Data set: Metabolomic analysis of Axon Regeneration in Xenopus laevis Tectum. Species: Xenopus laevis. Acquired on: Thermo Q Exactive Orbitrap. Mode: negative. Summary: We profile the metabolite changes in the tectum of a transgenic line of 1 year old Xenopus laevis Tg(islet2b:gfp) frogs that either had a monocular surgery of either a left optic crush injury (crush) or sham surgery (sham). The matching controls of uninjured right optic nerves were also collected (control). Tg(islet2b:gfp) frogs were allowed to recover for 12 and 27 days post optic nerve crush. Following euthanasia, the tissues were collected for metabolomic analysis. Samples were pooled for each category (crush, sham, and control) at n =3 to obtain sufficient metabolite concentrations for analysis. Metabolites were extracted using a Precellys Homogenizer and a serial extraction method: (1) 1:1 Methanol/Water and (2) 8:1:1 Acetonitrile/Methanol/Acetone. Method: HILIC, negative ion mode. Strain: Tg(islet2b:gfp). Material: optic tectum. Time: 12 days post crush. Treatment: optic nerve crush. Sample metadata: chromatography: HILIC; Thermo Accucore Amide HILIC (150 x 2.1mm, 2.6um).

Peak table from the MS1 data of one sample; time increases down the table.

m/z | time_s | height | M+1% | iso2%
138.0046 | 99 | 1.8e4 | - | -
246.8051 | 99 | 1.7e4 | - | -
243.8994 | 99 | 1.4e4 | - | -
172.8672 | 99 | 1.2e4 | - | -
312.7314 | 99 | 7.7e3 | - | -
232.7638 | 99 | 7.3e3 | - | -
139.0010 | 100 | 8.2e4 | - | -
193.8150 | 100 | 7.6e4 | - | -
68.9944 | 100 | 4.5e4 | - | -
164.0040 | 100 | 4.1e4 | - | -
222.8295 | 100 | 3.5e4 | - | -
207.8364 | 100 | 3.5e4 | - | -
191.8546 | 100 | 3.4e4 | - | -
224.8266 | 100 | 3.2e4 | - | -
159.8686 | 100 | 3.2e4 | - | -
178.8797 | 100 | 3.0e4 | - | -
186.1031 | 100 | 2.7e4 | 13 | -
205.8392 | 100 | 2.6e4 | - | -
214.1346 | 100 | 2.4e4 | - | -
186.0014 | 100 | 2.3e4 | - | -
200.1188 | 100 | 2.2e4 | - | -
123.9010 | 100 | 2.1e4 | - | -
328.1281 | 100 | 2.0e4 | - | -
220.8140 | 100 | 2.0e4 | - | -
218.8168 | 100 | 1.9e4 | - | -
142.8957 | 100 | 1.4e4 | - | -
180.8779 | 100 | 1.4e4 | - | -
314.1125 | 100 | 1.3e4 | - | -
158.8459 | 100 | 1.3e4 | - | -
173.0843 | 100 | 1.2e4 | - | -
300.0968 | 100 | 1.2e4 | - | -
391.1893 | 100 | 1.2e4 | - | -
255.8222 | 100 | 1.1e4 | - | -
226.8237 | 100 | 1.1e4 | - | -
257.8193 | 100 | 1.0e4 | - | -
177.8648 | 100 | 9.8e3 | - | -
298.9432 | 100 | 9.7e3 | - | -
141.8671 | 100 | 9.6e3 | - | -
159.8778 | 100 | 9.4e3 | - | -
125.8992 | 100 | 8.7e3 | - | -
118.0035 | 100 | 8.5e3 | - | -
167.8359 | 100 | 8.3e3 | - | -
277.1308 | 100 | 8.1e3 | - | -
114.0163 | 100 | 8.0e3 | - | -
263.1152 | 100 | 6.2e3 | - | -
235.9260 | 100 | 6.2e3 | - | -
287.0783 | 100 | 5.6e3 | - | -
222.8111 | 100 | 5.5e3 | - | -
98.9056 | 100 | 5.2e3 | - | -
249.0994 | 100 | 5.2e3 | - | -
345.1836 | 100 | 4.9e3 | - | -
176.8166 | 101 | 2.6e4 | - | -
178.9766 | 103 | 7.9e4 | - | -
78.9175 | 103 | 1.1e4 | - | -
80.9155 | 103 | 1.0e4 | - | -
224.7625 | 105 | 2.3e4 | - | -
224.9824 | 105 | 6.7e3 | - | -
159.8683 | 106 | 1.7e4 | - | -
148.9516 | 106 | 1.4e4 | - | -
331.6553 | 106 | 1.2e4 | - | -
185.8649 | 106 | 1.1e4 | - | -
329.6574 | 106 | 9.9e3 | - | -
375.6048 | 106 | 5.6e3 | - | -
333.6529 | 106 | 5.5e3 | - | -
138.8592 | 109 | 8.6e4 | - | -
216.8768 | 109 | 8.5e4 | - | -
170.8702 | 109 | 8.1e4 | - | -
146.9378 | 109 | 7.5e4 | - | -
137.0082 | 109 | 6.6e4 | - | -
180.9725 | 109 | 6.0e4 | - | -
172.8672 | 109 | 5.2e4 | - | -
189.9311 | 109 | 4.9e4 | - | -
159.8779 | 109 | 4.2e4 | - | -
227.7937 | 109 | 3.7e4 | - | -
197.8894 | 109 | 3.6e4 | - | -
241.8990 | 109 | 3.5e4 | - | -
158.8458 | 109 | 3.5e4 | - | -
182.8962 | 109 | 3.3e4 | - | -
161.8750 | 109 | 3.1e4 | - | -
235.9261 | 109 | 2.9e4 | - | -
207.9183 | 109 | 2.9e4 | - | -
126.8800 | 109 | 2.3e4 | - | -
258.9162 | 109 | 2.3e4 | - | -
188.9327 | 109 | 2.2e4 | - | -
212.8844 | 109 | 1.7e4 | - | -
230.7662 | 109 | 1.6e4 | - | -
246.8051 | 109 | 1.5e4 | - | -
179.9022 | 109 | 1.5e4 | - | -
232.7640 | 109 | 1.3e4 | - | -
234.7614 | 109 | 1.1e4 | - | -
312.7316 | 109 | 1.1e4 | - | -
181.8993 | 109 | 9.2e3 | - | -
243.8994 | 109 | 8.3e3 | - | -
265.8775 | 109 | 6.6e3 | - | -
248.8025 | 109 | 5.6e3 | - | -
152.9246 | 110 | 7.9e3 | - | -
186.0014 | 111 | 4.6e4 | - | -
138.0046 | 111 | 4.0e4 | - | -
105.9593 | 111 | 3.9e4 | - | -
135.9700 | 111 | 3.9e4 | - | -
144.9909 | 111 | 3.4e4 | - | -
146.9651 | 111 | 2.2e4 | - | -
172.0907 | 111 | 2.1e4 | - | -
195.8158 | 111 | 1.6e4 | - | -
172.0828 | 111 | 1.5e4 | - | -
177.8649 | 111 | 1.2e4 | - | -
203.8190 | 111 | 1.2e4 | - | -
132.8640 | 111 | 1.2e4 | - | -
203.8440 | 111 | 1.1e4 | - | -
238.8581 | 111 | 1.0e4 | - | -
161.8490 | 111 | 9.7e3 | - | -
165.8357 | 111 | 9.4e3 | - | -
210.8837 | 111 | 9.0e3 | - | -
183.8477 | 111 | 8.4e3 | - | -
135.0038 | 111 | 8.3e3 | - | -
121.9430 | 111 | 8.2e3 | - | -
169.8733 | 111 | 6.8e3 | - | -
133.9908 | 111 | 6.5e3 | - | -
146.8910 | 111 | 5.2e3 | - | -
191.8546 | 112 | 1.0e5 | - | -
138.8592 | 112 | 9.0e4 | - | -
142.8957 | 112 | 3.2e4 | - | -
222.8296 | 112 | 3.1e4 | - | -
114.0163 | 112 | 2.9e4 | - | -
144.8940 | 112 | 1.4e4 | - | -
222.8111 | 112 | 1.0e4 | - | -
259.0012 | 112 | 8.8e3 | - | -
169.8328 | 112 | 7.2e3 | - | -
421.2271 | 113 | 1.0e5 | 25 | 4
386.0749 | 113 | 1.0e5 | - | -
214.1346 | 113 | 1.0e5 | 13 | -
252.0142 | 113 | 9.4e4 | - | -
233.8082 | 113 | 9.3e4 | - | -
190.9999 | 113 | 9.2e4 | - | -
208.7862 | 113 | 8.8e4 | - | -
200.1188 | 113 | 8.4e4 | 14 | -
231.8103 | 113 | 8.4e4 | - | -
182.8099 | 113 | 8.4e4 | - | -
328.1281 | 113 | 8.0e4 | 15 | -
159.8686 | 113 | 6.9e4 | - | -
148.0065 | 113 | 6.9e4 | - | -
185.8652 | 113 | 6.6e4 | - | -
300.0968 | 113 | 5.9e4 | 12 | -
209.8334 | 113 | 5.8e4 | - | -
105.9593 | 113 | 5.8e4 | - | -
381.1604 | 113 | 5.7e4 | 32 | 34
173.0844 | 113 | 5.6e4 | - | -
218.8169 | 113 | 5.5e4 | - | -
107.9927 | 113 | 5.4e4 | - | -
248.9606 | 113 | 5.1e4 | - | -
314.1126 | 113 | 4.9e4 | 11 | -
305.9635 | 113 | 4.6e4 | - | -
199.8231 | 113 | 4.6e4 | - | -
391.1893 | 113 | 4.6e4 | 30 | -
220.8140 | 113 | 4.5e4 | - | -
166.8324 | 113 | 4.4e4 | - | -
224.8033 | 113 | 4.1e4 | - | -
307.9609 | 113 | 3.9e4 | - | -
124.9233 | 113 | 3.9e4 | - | -
256.0496 | 113 | 3.8e4 | - | -
129.9748 | 113 | 3.6e4 | - | -
259.8164 | 113 | 3.6e4 | - | -
126.9213 | 113 | 3.5e4 | - | -
277.1308 | 113 | 3.5e4 | - | -
224.8267 | 113 | 3.5e4 | - | -
345.1836 | 113 | 3.3e4 | - | -
263.1152 | 113 | 3.2e4 | - | -
141.8672 | 113 | 3.1e4 | - | -
298.9432 | 113 | 3.1e4 | - | -
228.9939 | 113 | 2.9e4 | - | -
119.9459 | 113 | 2.9e4 | - | -
118.0036 | 113 | 2.8e4 | - | -
180.8780 | 113 | 2.6e4 | - | -
287.0781 | 113 | 2.5e4 | - | -
316.9481 | 113 | 2.5e4 | - | -
249.0994 | 113 | 2.5e4 | - | -
418.0812 | 113 | 2.5e4 | - | -
203.8193 | 113 | 2.3e4 | - | -
190.0036 | 113 | 2.3e4 | - | -
235.8054 | 113 | 2.2e4 | - | -
247.7495 | 113 | 2.2e4 | - | -
102.9556 | 113 | 2.0e4 | - | -
236.0807 | 113 | 2.0e4 | - | -
232.1090 | 113 | 1.9e4 | - | -
143.8642 | 113 | 1.8e4 | - | -
231.9316 | 113 | 1.8e4 | - | -
78.9175 | 113 | 1.8e4 | - | -
594.3225 | 113 | 1.8e4 | 45 | -
250.1116 | 113 | 1.8e4 | - | -
246.1248 | 113 | 1.6e4 | - | -
349.9128 | 113 | 1.6e4 | - | -
384.9358 | 113 | 1.6e4 | - | -
260.1406 | 113 | 1.6e4 | - | -
236.0958 | 113 | 1.6e4 | - | -
231.0709 | 113 | 1.6e4 | - | -
325.1846 | 113 | 1.5e4 | - | -
408.1794 | 113 | 1.5e4 | - | -
210.7832 | 113 | 1.5e4 | - | -
82.9529 | 113 | 1.4e4 | - | -
226.8012 | 113 | 1.4e4 | - | -
